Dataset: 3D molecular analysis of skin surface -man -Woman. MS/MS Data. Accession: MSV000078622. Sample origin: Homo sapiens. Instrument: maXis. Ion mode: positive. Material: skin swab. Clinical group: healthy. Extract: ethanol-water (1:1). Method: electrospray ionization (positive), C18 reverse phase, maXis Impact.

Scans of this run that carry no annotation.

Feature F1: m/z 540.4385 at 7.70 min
131.068|875; 133.087|740; 177.113|1245; 221.140|875; 241.259|796; 285.275|875; 327.194|673; 329.310|1065; 391.763|942; 523.418|10000; 523.492|1054; 524.419|2556; 525.427|662; 540.444|6289

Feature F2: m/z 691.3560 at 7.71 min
195.073|2857; 239.083|5118; 278.211|2916; 373.197|3392; 391.275|3512; 429.079|2975; 571.414|10000; 572.417|6010; 590.446|3096; 688.462|3273; 688.655|6069; 689.336|2857; 689.440|4882; 689.493|2857

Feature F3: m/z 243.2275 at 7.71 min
91.053|3057; 103.074|7012; 115.079|3818; 117.099|3750; 131.106|3542; 132.945|2430; 139.145|2222; 149.132|2778; 162.087|2500; 187.170|3193; 188.178|2778; 205.194|2222; 219.983|2153; 243.228|10000

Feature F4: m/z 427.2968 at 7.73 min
181.998|440; 184.893|545; 192.866|464; 233.824|556; 273.132|464; 283.350|475; 311.291|568; 314.662|452; 335.279|452; 363.234|533; 384.195|974; 407.354|464; 425.289|1287; 427.302|10000

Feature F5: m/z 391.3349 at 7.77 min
107.072|1898; 117.091|1559; 133.085|2983; 134.097|3086; 159.041|1559; 180.150|1593; 195.122|5015; 196.122|2068; 207.046|1492; 252.878|1593; 285.285|1492; 325.270|2440; 350.302|1559; 391.339|10000

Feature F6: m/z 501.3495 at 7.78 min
137.101|7077; 173.127|8003; 226.161|7077; 226.955|6615; 279.118|6156; 293.215|6926; 361.022|7540; 365.129|6308; 366.157|8621; 392.828|10000; 402.389|7540; 461.315|6926; 482.749|6615; 499.340|7077

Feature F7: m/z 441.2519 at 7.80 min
161.020|1230; 166.850|1294; 170.090|1165; 335.957|1165; 340.338|1262; 362.051|1198; 370.295|1294; 371.274|1165; 393.795|1165; 395.241|1456; 425.334|1456; 439.340|2686; 439.399|1294; 441.257|10000

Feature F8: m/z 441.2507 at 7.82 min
154.998|9428; 158.956|7546; 179.017|7732; 182.901|7355; 256.085|10000; 311.257|7919; 311.299|8110; 352.941|7919; 399.213|7355; 402.149|7732; 408.786|9428; 417.317|8300; 439.211|8491; 439.261|7168

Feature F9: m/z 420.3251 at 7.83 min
111.079|765; 171.139|10000; 172.140|3215; 190.175|2041; 281.187|1377; 307.148|2754; 307.204|1938; 339.291|1582; 363.298|561; 363.325|1174; 405.357|1582; 408.158|1887; 408.802|1224; 418.358|1531

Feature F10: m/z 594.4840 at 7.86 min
131.086|2186; 145.121|10000; 175.153|3169; 217.175|4536; 218.178|2458; 277.150|2240; 289.237|2350; 323.207|2186; 325.206|5845; 326.211|2295; 391.052|2295; 575.942|2515; 577.462|3333; 591.382|2295

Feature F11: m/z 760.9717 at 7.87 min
239.147|6589; 297.137|5976; 335.943|6222; 365.122|6222; 419.330|5976; 547.220|7197; 569.312|6589; 717.609|7685; 751.499|5855; 752.940|6589; 757.949|6831; 758.008|7564; 758.511|10000; 759.028|9274

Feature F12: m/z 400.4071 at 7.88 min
171.139|5428; 209.174|5143; 231.163|7145; 255.309|4286; 266.987|5714; 279.152|4715; 283.262|5428; 311.284|5999; 358.309|5856; 363.272|6285; 382.403|10000; 384.944|4429; 397.343|6427; 398.379|5285

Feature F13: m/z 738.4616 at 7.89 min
155.102|1332; 159.094|1168; 331.177|1145; 485.283|1145; 510.867|1285; 541.091|1215; 566.873|1238; 572.345|1145; 735.421|1215; 735.521|3293; 735.999|1776; 736.393|2173; 736.503|3108; 738.472|10000

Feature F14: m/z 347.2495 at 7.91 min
133.088|10000; 166.085|6542; 199.243|10000; 253.265|5577; 283.257|8655; 296.715|10000; 297.144|7887; 302.278|7310; 305.947|6732; 306.800|6345; 308.308|9232; 325.192|6155; 341.772|8077; 345.246|9810

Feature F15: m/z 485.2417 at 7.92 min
95.972|10000; 97.995|7998; 137.004|6925; 142.941|7384; 195.132|7074; 235.001|6306; 245.137|6001; 362.302|8617; 363.272|7229; 365.293|7229; 414.075|7229; 421.279|8462; 452.775|7693; 468.042|7843

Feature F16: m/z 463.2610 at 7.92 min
149.011|1393; 188.106|2236; 279.228|1350; 325.207|1140; 353.229|1266; 357.119|1603; 373.318|1182; 383.312|10000; 384.316|7808; 385.322|2363; 386.312|1434; 396.280|1477; 460.789|1814; 461.327|4304

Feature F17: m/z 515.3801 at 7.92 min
105.071|2129; 135.116|1687; 179.041|1405; 219.954|1526; 279.119|1807; 329.134|1566; 379.011|1727; 379.829|1445; 467.384|1687; 470.953|1887; 499.394|1887; 508.845|1768; 513.344|1647; 515.387|10000

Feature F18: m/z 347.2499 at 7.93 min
146.888|8546; 249.151|6546; 281.144|5454; 292.891|10000; 303.910|8907; 307.219|5634; 308.046|6727; 328.286|5273; 343.899|4907; 345.124|7093

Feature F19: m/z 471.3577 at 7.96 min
127.852|942; 287.162|1135; 340.327|942; 340.937|942; 361.272|966; 401.286|1087; 405.357|1039; 408.267|918; 468.322|942; 468.404|1256; 468.791|1281; 469.367|991; 469.412|1160; 471.364|10000

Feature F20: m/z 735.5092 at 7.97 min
188.092|3037; 193.101|3408; 212.930|3259; 313.121|3333; 433.221|3186; 548.645|3333; 672.411|4370; 681.301|3333; 685.161|4666; 695.899|3481; 712.451|3555; 731.672|3630; 733.283|3630; 735.515|10000

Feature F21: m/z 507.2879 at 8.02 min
214.882|1169; 355.818|1247; 379.239|1324; 407.382|1714; 417.255|1117; 427.259|1324; 427.339|10000; 427.395|1091; 428.340|6128; 437.182|1091; 465.332|1350; 504.329|1455; 505.236|1143; 505.343|1870

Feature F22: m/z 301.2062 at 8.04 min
119.085|5370; 123.112|5072; 129.093|6115; 135.114|5519; 163.143|7611; 177.162|5519; 184.125|8505; 189.161|4923; 221.154|5072; 240.240|6861; 252.875|5072; 257.255|5668; 258.255|10000; 299.195|6562

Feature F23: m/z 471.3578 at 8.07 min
198.990|8871; 272.833|7097; 281.197|7581; 296.153|10000; 321.313|6613; 328.391|6774; 337.093|6935; 341.268|7581; 360.973|6935; 373.025|7097; 404.323|7097; 421.511|7581; 468.907|7258; 469.321|6613

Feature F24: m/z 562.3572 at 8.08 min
207.138|3935; 447.951|2845; 472.864|2986; 495.380|2560; 496.329|2512; 519.237|2939; 526.345|2560; 527.341|2654; 538.289|2560; 555.135|2939; 559.416|7679; 559.892|6447; 560.346|3034; 560.407|10000

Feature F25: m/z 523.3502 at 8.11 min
135.109|2094; 149.096|1953; 211.092|2000; 211.251|1721; 249.160|2325; 252.878|2279; 301.243|1768; 313.230|2140; 507.345|2418; 519.336|2000; 519.853|1860; 520.338|2186; 521.270|2094; 521.344|10000

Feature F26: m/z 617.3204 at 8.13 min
283.112|756; 318.973|823; 356.437|874; 383.310|823; 497.378|874; 503.943|790; 527.253|790; 584.868|773; 586.602|773; 597.124|840; 615.334|823; 615.388|1143; 615.433|1512; 617.329|10000

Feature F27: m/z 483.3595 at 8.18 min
125.097|7287; 161.134|7146; 189.118|7576; 213.136|7576; 256.003|6575; 274.209|6860; 443.273|6860; 445.374|10000; 452.301|7146; 452.795|7858; 453.814|7001; 460.790|7001; 481.351|8006; 481.840|6431

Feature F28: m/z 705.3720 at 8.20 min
131.869|7899; 232.982|6578; 273.106|5923; 283.120|5923; 331.199|5793; 353.164|6053; 458.945|6973; 468.266|6578; 585.439|10000; 586.431|8424; 674.441|5923; 702.420|6188; 703.453|10000; 703.517|5793

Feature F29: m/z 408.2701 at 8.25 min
135.000|9565; 149.125|10000; 159.114|8043; 200.241|6957; 214.247|8043; 235.129|7826; 304.222|5435; 328.178|8696; 363.302|6304; 370.224|5870; 371.220|6304; 374.160|8913; 391.303|6957; 393.357|6739

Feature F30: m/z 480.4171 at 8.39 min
133.085|1037; 135.084|787; 177.117|630; 195.128|564; 239.151|1627; 313.315|735; 314.334|656; 357.333|827; 412.319|577; 418.448|604; 419.371|696; 448.752|696; 463.396|10000; 464.407|2678

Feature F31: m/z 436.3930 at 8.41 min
133.085|1058; 133.101|1260; 134.086|1335; 177.108|1914; 178.117|1335; 195.121|1209; 196.130|1209; 225.159|1058; 313.315|1033; 322.241|1083; 419.376|10000; 420.377|3450; 421.361|1033; 423.122|983

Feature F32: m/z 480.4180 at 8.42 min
117.093|1368; 133.081|1342; 173.075|1368; 177.112|1158; 225.245|974; 239.147|1027; 295.717|1421; 313.312|1053; 397.329|1658; 414.228|1158; 457.453|1053; 463.398|10000; 464.404|4263; 477.383|1079

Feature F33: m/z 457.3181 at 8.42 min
123.090|5328; 271.171|4180; 285.176|2705; 313.296|3852; 320.867|3033; 323.045|3033; 356.389|3441; 386.412|4262; 397.330|4262; 454.340|2869; 454.461|2541; 455.276|2541; 455.334|10000; 455.404|3115

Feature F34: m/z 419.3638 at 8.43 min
107.074|1984; 111.119|2146; 133.084|4899; 156.180|1539; 181.150|1620; 195.126|10000; 225.263|1944; 239.146|1700; 280.736|2146; 313.308|2510; 331.311|2389; 353.298|5182; 354.297|1620; 377.284|1498

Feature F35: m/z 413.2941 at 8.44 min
219.219|1621; 220.025|1186; 266.735|1186; 284.853|1383; 325.809|1542; 362.104|1305; 394.344|1344; 396.401|1581; 396.413|1542; 410.471|1542; 410.779|1462; 411.309|8223; 411.464|1265; 413.300|10000

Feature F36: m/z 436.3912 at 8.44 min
98.986|1436; 151.100|1525; 195.123|2152; 228.008|1704; 229.073|1704; 313.293|1973; 313.318|1838; 375.353|2466; 417.369|1390; 419.070|1884; 419.371|10000; 420.389|1659; 421.388|1614; 434.252|2332

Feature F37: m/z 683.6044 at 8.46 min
177.852|3228; 227.173|2117; 283.250|2487; 309.290|2063; 350.197|2117; 353.301|10000; 354.308|3491; 385.271|2328; 410.344|2910; 447.277|2434; 541.197|3491; 680.442|3069; 680.495|2117; 681.500|2593

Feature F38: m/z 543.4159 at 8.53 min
142.939|2383; 200.947|2021; 203.010|1227; 224.013|1407; 267.152|1553; 407.330|1733; 423.347|1841; 433.059|1444; 440.024|1444; 478.297|1335; 540.844|1697; 541.219|1263; 541.335|1263; 543.418|10000

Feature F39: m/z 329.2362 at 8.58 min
123.106|6935; 143.065|10000; 149.057|5969; 245.897|6935; 261.151|3225; 263.133|8061; 280.346|4355; 286.279|5324; 287.290|4840; 294.917|3225; 304.298|7096

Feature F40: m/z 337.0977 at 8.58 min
111.113|7307; 134.996|6541; 158.800|5580; 240.025|10000; 240.099|2308; 241.229|8850; 257.162|8462; 294.241|4231; 321.313|4039; 328.055|6346; 335.122|5963; 335.180|8462; 335.213|8462; 335.257|6346

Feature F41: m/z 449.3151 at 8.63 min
123.077|7307; 153.126|7501; 292.003|6730; 334.369|5386; 336.973|1924; 337.272|7118; 338.267|8079; 346.887|10000; 351.294|5769; 379.310|4425; 435.374|6730; 446.970|6157; 447.295|6346; 447.335|3848

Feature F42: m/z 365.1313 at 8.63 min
112.891|443; 132.150|506; 135.118|544; 201.025|594; 214.982|721; 226.947|1024; 227.930|518; 238.286|733; 251.188|531; 276.968|455; 352.791|506; 363.227|493; 363.283|872; 365.135|10000

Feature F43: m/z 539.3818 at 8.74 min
262.243|3838; 264.932|5117; 303.108|3838; 311.283|5117; 364.072|4188; 383.905|3838; 404.916|5117; 404.988|5699; 411.357|4652; 425.845|4535; 469.377|5465; 510.363|4652; 537.388|5348; 537.429|10000

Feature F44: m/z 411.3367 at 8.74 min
199.883|4093; 232.250|10000; 236.985|4546; 248.878|4093; 259.956|4546; 277.146|4698; 279.251|4395; 301.129|5000; 303.871|4849; 311.292|4244; 335.749|8336; 369.370|6667; 409.289|6213; 409.337|5910

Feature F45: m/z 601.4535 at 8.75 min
137.136|5097; 168.014|3923; 226.960|6567; 362.926|3923; 365.131|4316; 438.356|5000; 532.362|4413; 565.769|4020; 597.699|4510; 598.317|5195; 598.388|4903; 598.901|4020; 599.121|5883; 599.411|10000

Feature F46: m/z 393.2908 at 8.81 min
91.057|1140; 109.101|1140; 111.888|1342; 113.130|1089; 130.079|1292; 149.024|4177; 176.152|1292; 235.238|1165; 279.151|1316; 282.898|1140; 356.956|1165; 362.195|1292; 391.181|1215; 393.293|10000

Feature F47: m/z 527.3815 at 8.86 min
143.075|6368; 196.136|6909; 213.034|6550; 222.147|6368; 228.230|7091; 231.081|10000; 242.919|8002; 274.017|7638; 280.269|8912; 320.864|9272; 461.358|8730; 509.450|9822; 524.363|7638; 525.358|7274

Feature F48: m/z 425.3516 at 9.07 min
218.095|10000; 222.838|7031; 265.035|6717; 309.283|7498; 331.300|5937; 348.285|7969; 354.891|5937; 362.922|6403; 379.743|6403; 383.378|5623; 387.453|7498; 390.728|6246; 404.102|6717; 423.482|6560

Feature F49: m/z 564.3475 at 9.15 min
158.966|2957; 217.112|1584; 226.953|4084; 228.081|2289; 362.933|3240; 430.918|10000; 431.910|3203; 551.474|1725; 552.307|1584; 561.397|4226; 561.725|1796; 561.914|2007; 562.415|2078; 562.475|4543

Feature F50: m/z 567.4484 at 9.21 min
184.888|1707; 226.953|7476; 294.937|3960; 362.926|6724; 430.919|3003; 519.097|1775; 563.038|1638; 563.926|2014; 564.390|5459; 564.889|10000; 565.398|9829; 565.483|1809; 565.823|1536; 565.903|2764

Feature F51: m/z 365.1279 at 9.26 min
158.962|10000; 160.969|2175; 162.991|1576; 184.891|1576; 191.806|2010; 226.952|9242; 243.093|1522; 295.020|2228; 297.034|2772; 337.345|1359; 361.128|1359; 363.169|2066; 363.230|2772; 363.268|2391

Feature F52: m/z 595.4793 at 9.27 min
137.129|6968; 185.893|6365; 349.245|7575; 357.912|9699; 388.858|9091; 484.906|6514; 527.322|6365; 531.687|6514; 565.372|6968; 571.379|6667; 575.879|10000; 584.369|7575; 593.342|6365; 593.907|6365

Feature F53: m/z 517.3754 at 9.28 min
158.960|5204; 171.135|5342; 233.118|10000; 237.104|5204; 242.922|5069; 243.938|7396; 334.973|6165; 405.344|5481; 454.793|7123; 485.353|4519; 485.845|5754; 514.327|4246; 515.303|5069; 515.359|9038

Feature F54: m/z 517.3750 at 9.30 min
131.007|2575; 226.955|4168; 233.116|10000; 233.138|3712; 250.249|2728; 294.942|2878; 425.104|3031; 475.392|3562; 475.904|2575; 491.831|2803; 514.354|3106; 515.341|2803; 515.391|3409; 515.454|2575

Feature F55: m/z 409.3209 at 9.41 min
240.910|9182; 243.937|8569; 250.141|7347; 273.095|6325; 297.132|1837; 306.154|6938; 349.218|7752; 370.231|6124; 371.166|6124; 376.310|4489; 407.337|6734; 407.365|10000

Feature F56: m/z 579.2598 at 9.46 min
83.107|5171; 164.921|10000; 166.940|4153; 182.933|3982; 226.942|6270; 535.364|4492; 536.364|6357; 544.187|3645; 576.222|4492; 576.379|3813; 576.427|5762; 576.502|7290; 576.578|3645; 577.500|3813

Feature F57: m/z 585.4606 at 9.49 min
226.947|5974; 269.898|5275; 274.119|5275; 278.995|6945; 362.925|6525; 450.389|5693; 453.825|5275; 465.547|5275; 563.390|5275; 580.971|7223; 581.898|5275; 583.339|6667; 583.428|5832; 583.446|10000

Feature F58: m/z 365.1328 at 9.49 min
158.962|934; 160.959|495; 209.001|394; 226.951|2507; 227.953|405; 242.758|472; 243.096|338; 252.128|518; 312.237|506; 325.220|596; 350.343|394; 362.252|574; 363.245|484; 365.134|10000

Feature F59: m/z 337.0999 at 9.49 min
86.004|1116; 110.916|1984; 119.087|2148; 125.095|1694; 148.096|2314; 209.217|1528; 249.782|1570; 267.110|1157; 269.996|1405; 292.264|1901; 309.276|1405; 335.180|1488; 335.223|1984; 337.103|10000

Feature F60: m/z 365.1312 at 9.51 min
101.934|332; 142.913|258; 158.964|600; 159.965|406; 191.869|249; 226.951|1671; 227.962|249; 296.142|453; 326.200|453; 328.696|536; 345.893|341; 345.967|240; 354.422|286; 365.136|10000
